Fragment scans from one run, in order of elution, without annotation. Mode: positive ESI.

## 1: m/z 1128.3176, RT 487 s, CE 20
mzs = [147.0648, 207.0277, 221.0848, 281.0510, 282.0504, 295.1039, 341.0139, 355.0682, 356.0576, 356.0753, 357.0811, 429.0834, 430.0940, 1128.3219]
intensities = [13, 12, 57, 44, 12, 14, 29, 100, 12, 22, 12, 78, 23, 27]

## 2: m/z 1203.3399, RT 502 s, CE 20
mzs = [221.0718, 221.0853, 281.0509, 282.0461, 295.1035, 341.0172, 355.0677, 356.0715, 369.1207, 429.0876, 430.0900, 503.1084, 504.1060, 1203.3286]
intensities = [22, 38, 82, 24, 21, 33, 100, 32, 16, 78, 29, 24, 18, 52]

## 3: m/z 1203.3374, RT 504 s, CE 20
mzs = [207.0325, 221.0817, 281.0489, 282.0510, 295.1013, 341.0141, 355.0678, 356.0656, 357.0642, 429.0860, 430.0835, 503.1057, 504.1089, 1203.3375]
intensities = [14, 62, 78, 23, 18, 31, 100, 27, 14, 88, 33, 24, 16, 60]

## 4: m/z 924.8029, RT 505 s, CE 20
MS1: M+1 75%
mzs = [109.1012, 597.4816, 597.5026, 598.4859, 599.4941, 600.4837, 627.5344, 628.5191, 628.5462, 629.5319, 629.5609, 630.5388, 907.7719, 924.8128]
intensities = [16, 43, 30, 25, 19, 20, 100, 42, 20, 40, 40, 39, 18, 66]

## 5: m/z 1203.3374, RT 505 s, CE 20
mzs = [207.0320, 221.0836, 281.0489, 282.0523, 295.1019, 341.0153, 355.0684, 356.0700, 429.0867, 430.0887, 431.0831, 503.1058, 504.1051, 1203.3367]
intensities = [12, 63, 75, 19, 23, 22, 100, 29, 73, 24, 14, 30, 13, 62]

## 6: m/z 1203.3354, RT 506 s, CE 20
mzs = [221.0834, 281.0489, 282.0506, 295.1044, 341.0146, 342.0191, 355.0670, 356.0709, 429.0878, 430.0895, 431.0864, 503.0995, 504.1131, 1203.3445]
intensities = [61, 69, 16, 16, 35, 13, 100, 24, 86, 30, 16, 38, 14, 54]

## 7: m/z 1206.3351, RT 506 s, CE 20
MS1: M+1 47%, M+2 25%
mzs = [221.0848, 281.0494, 282.0517, 283.0432, 341.0175, 355.0710, 356.0711, 357.0648, 429.0899, 430.0870, 431.0811, 504.0980, 505.0943, 1206.3380]
intensities = [82, 97, 52, 39, 42, 83, 56, 56, 87, 80, 50, 23, 33, 100]

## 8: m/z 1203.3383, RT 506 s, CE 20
mzs = [207.0311, 221.0843, 281.0506, 282.0511, 295.1021, 341.0182, 355.0694, 356.0683, 429.0886, 430.0881, 431.0846, 503.1034, 504.1031, 1203.3439]
intensities = [14, 68, 81, 22, 31, 40, 100, 27, 81, 35, 17, 43, 16, 52]

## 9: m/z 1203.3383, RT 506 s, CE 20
mzs = [221.0824, 281.0486, 282.0512, 295.0997, 341.0176, 355.0674, 356.0678, 369.1246, 429.0851, 430.0860, 431.0866, 503.1035, 504.1093, 1203.3323]
intensities = [61, 66, 17, 18, 28, 100, 27, 14, 77, 37, 16, 37, 17, 52]

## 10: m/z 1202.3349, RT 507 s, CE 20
mzs = [147.0648, 221.0822, 281.0492, 282.0501, 295.0932, 295.1071, 341.0137, 355.0681, 356.0684, 429.0860, 430.0869, 503.1058, 504.1071, 1202.3395]
intensities = [17, 63, 81, 16, 30, 19, 34, 100, 32, 91, 22, 41, 15, 62]

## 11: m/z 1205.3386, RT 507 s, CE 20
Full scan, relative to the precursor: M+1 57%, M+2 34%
mzs = [221.0845, 222.0851, 281.0494, 282.0536, 283.0470, 341.0157, 355.0593, 355.0734, 356.0686, 357.0654, 429.0875, 430.0853, 431.0850, 1205.3335]
intensities = [76, 27, 100, 47, 33, 38, 43, 74, 65, 30, 82, 69, 60, 98]

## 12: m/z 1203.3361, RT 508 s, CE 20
mzs = [221.0811, 222.0781, 281.0357, 281.0521, 295.1046, 341.0147, 355.0674, 356.0692, 429.0854, 430.0891, 431.0875, 503.1128, 504.1161, 1203.3369]
intensities = [69, 14, 21, 73, 22, 33, 86, 27, 100, 26, 15, 29, 14, 73]

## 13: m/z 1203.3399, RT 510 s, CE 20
mzs = [147.0630, 207.0276, 221.0858, 281.0483, 295.0899, 341.0151, 355.0688, 356.0688, 415.0316, 429.0871, 430.0877, 431.0927, 503.1082, 1203.3286]
intensities = [11, 14, 38, 55, 13, 24, 100, 15, 14, 50, 29, 11, 15, 33]

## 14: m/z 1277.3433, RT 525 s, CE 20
mzs = [221.0848, 222.0831, 281.0500, 282.0518, 295.0999, 341.0127, 355.0668, 356.0706, 429.0891, 430.0835, 431.1050, 503.1041, 504.1091, 1277.3464]
intensities = [46, 9, 47, 10, 11, 14, 100, 23, 50, 16, 8, 31, 13, 38]

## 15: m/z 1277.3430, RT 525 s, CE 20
mzs = [221.0807, 221.0896, 222.0848, 281.0497, 295.1048, 341.0190, 355.0676, 356.0669, 357.0702, 429.0664, 429.0845, 430.0873, 503.1026, 1277.3480]
intensities = [58, 27, 13, 68, 19, 17, 100, 33, 16, 14, 57, 19, 33, 70]

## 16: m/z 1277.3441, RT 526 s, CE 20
mzs = [147.0683, 221.0843, 281.0509, 282.0499, 295.1027, 341.0148, 355.0681, 356.0699, 357.0652, 429.0879, 430.0858, 503.1029, 504.1052, 1277.3500]
intensities = [12, 49, 57, 13, 17, 20, 100, 25, 11, 61, 22, 23, 15, 54]

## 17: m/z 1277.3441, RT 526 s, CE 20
mzs = [221.0846, 281.0502, 282.0534, 295.1052, 341.0167, 355.0663, 356.0684, 415.0312, 429.0866, 430.0728, 430.0934, 503.1019, 504.0996, 1277.3451]
intensities = [58, 63, 12, 21, 21, 100, 30, 11, 67, 14, 11, 38, 15, 54]

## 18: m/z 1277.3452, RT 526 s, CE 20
mzs = [207.0336, 221.0845, 281.0504, 282.0519, 295.0960, 341.0143, 355.0674, 356.0682, 429.0857, 430.0873, 503.0918, 503.1167, 504.0984, 1277.3512]
intensities = [10, 54, 70, 12, 20, 19, 100, 25, 67, 28, 13, 11, 14, 49]

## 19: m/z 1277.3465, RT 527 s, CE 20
mzs = [221.0835, 281.0496, 282.0443, 295.1041, 341.0130, 355.0684, 356.0718, 357.0666, 429.0859, 430.0821, 431.0892, 503.1080, 504.0962, 1277.3434]
intensities = [54, 73, 13, 22, 24, 100, 22, 13, 65, 19, 12, 35, 13, 62]

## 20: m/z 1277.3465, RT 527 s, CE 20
mzs = [207.0309, 221.0854, 281.0500, 282.0534, 295.1030, 341.0178, 355.0690, 356.0697, 429.0861, 430.0867, 431.0865, 503.0977, 504.1103, 1277.3481]
intensities = [12, 55, 68, 16, 23, 20, 100, 26, 62, 31, 11, 32, 12, 65]

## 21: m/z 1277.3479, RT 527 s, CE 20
mzs = [221.0841, 281.0494, 282.0542, 295.1055, 341.0152, 355.0682, 356.0686, 357.0638, 369.1157, 429.0855, 430.0861, 503.0865, 503.1071, 1277.3455]
intensities = [59, 79, 10, 20, 23, 100, 31, 11, 14, 66, 30, 9, 21, 61]

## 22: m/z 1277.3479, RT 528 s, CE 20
mzs = [221.0840, 222.0843, 281.0391, 281.0503, 282.0519, 295.0977, 341.0197, 355.0681, 356.0701, 369.1188, 429.0871, 430.0882, 503.1068, 1277.3557]
intensities = [49, 13, 19, 60, 18, 21, 17, 100, 30, 13, 73, 29, 29, 52]

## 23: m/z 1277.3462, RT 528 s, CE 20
mzs = [221.0831, 281.0493, 282.0544, 295.1052, 341.0163, 355.0692, 356.0652, 357.0596, 415.0350, 429.0887, 430.0892, 503.1074, 504.0998, 1277.3459]
intensities = [50, 71, 11, 20, 21, 100, 30, 13, 11, 65, 27, 34, 15, 54]

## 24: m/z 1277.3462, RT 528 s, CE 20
mzs = [221.0842, 222.0848, 281.0504, 282.0531, 295.1022, 341.0133, 355.0687, 356.0673, 429.0839, 430.0886, 503.0895, 503.1106, 504.1034, 1277.3503]
intensities = [63, 12, 62, 17, 21, 14, 100, 20, 64, 24, 14, 20, 15, 51]

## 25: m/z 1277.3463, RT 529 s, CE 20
mzs = [221.0850, 281.0474, 281.0608, 282.0522, 295.1025, 355.0673, 356.0570, 356.0723, 415.0367, 429.0869, 430.0875, 503.1043, 504.1067, 1277.3475]
intensities = [52, 65, 23, 15, 33, 100, 14, 25, 15, 70, 19, 29, 17, 95]

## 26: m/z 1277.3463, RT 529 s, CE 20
mzs = [207.0279, 221.0838, 281.0503, 282.0515, 295.1027, 341.0157, 355.0673, 356.0696, 369.1209, 429.0856, 430.0849, 503.1000, 504.1086, 1277.3423]
intensities = [12, 52, 53, 13, 21, 22, 100, 26, 11, 57, 26, 30, 13, 36]

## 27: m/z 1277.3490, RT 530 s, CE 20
mzs = [207.0349, 221.0849, 281.0497, 282.0532, 295.0893, 295.1101, 341.0115, 355.0679, 356.0698, 357.0612, 429.0840, 430.0816, 503.1068, 1277.3540]
intensities = [10, 53, 39, 13, 10, 11, 15, 100, 30, 9, 61, 19, 22, 49]

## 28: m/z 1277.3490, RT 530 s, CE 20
mzs = [147.0660, 221.0821, 281.0482, 295.0942, 341.0123, 355.0464, 355.0673, 356.0667, 357.0714, 429.0860, 430.0972, 503.1042, 505.1028, 1277.3458]
intensities = [13, 54, 76, 16, 33, 17, 100, 30, 17, 60, 13, 36, 13, 56]

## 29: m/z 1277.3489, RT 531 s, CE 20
mzs = [207.0300, 221.0735, 221.0852, 281.0478, 281.0590, 282.0429, 295.1036, 341.0213, 355.0684, 356.0748, 429.0737, 429.0886, 430.0852, 503.1010]
intensities = [15, 14, 66, 49, 24, 12, 28, 22, 100, 28, 34, 67, 23, 49]

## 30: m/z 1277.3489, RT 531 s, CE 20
mzs = [207.0342, 221.0853, 281.0493, 295.1038, 341.0097, 355.0677, 356.0724, 357.0659, 369.1211, 429.0811, 429.1030, 430.0836, 503.1076, 1277.3555]
intensities = [20, 63, 71, 24, 21, 100, 22, 13, 12, 51, 14, 32, 35, 60]

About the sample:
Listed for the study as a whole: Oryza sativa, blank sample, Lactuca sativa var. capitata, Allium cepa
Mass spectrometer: Waters Xevo G2 Q-Tof
Sample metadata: organism: Lindera praecox; tissue: fruit
Dataset: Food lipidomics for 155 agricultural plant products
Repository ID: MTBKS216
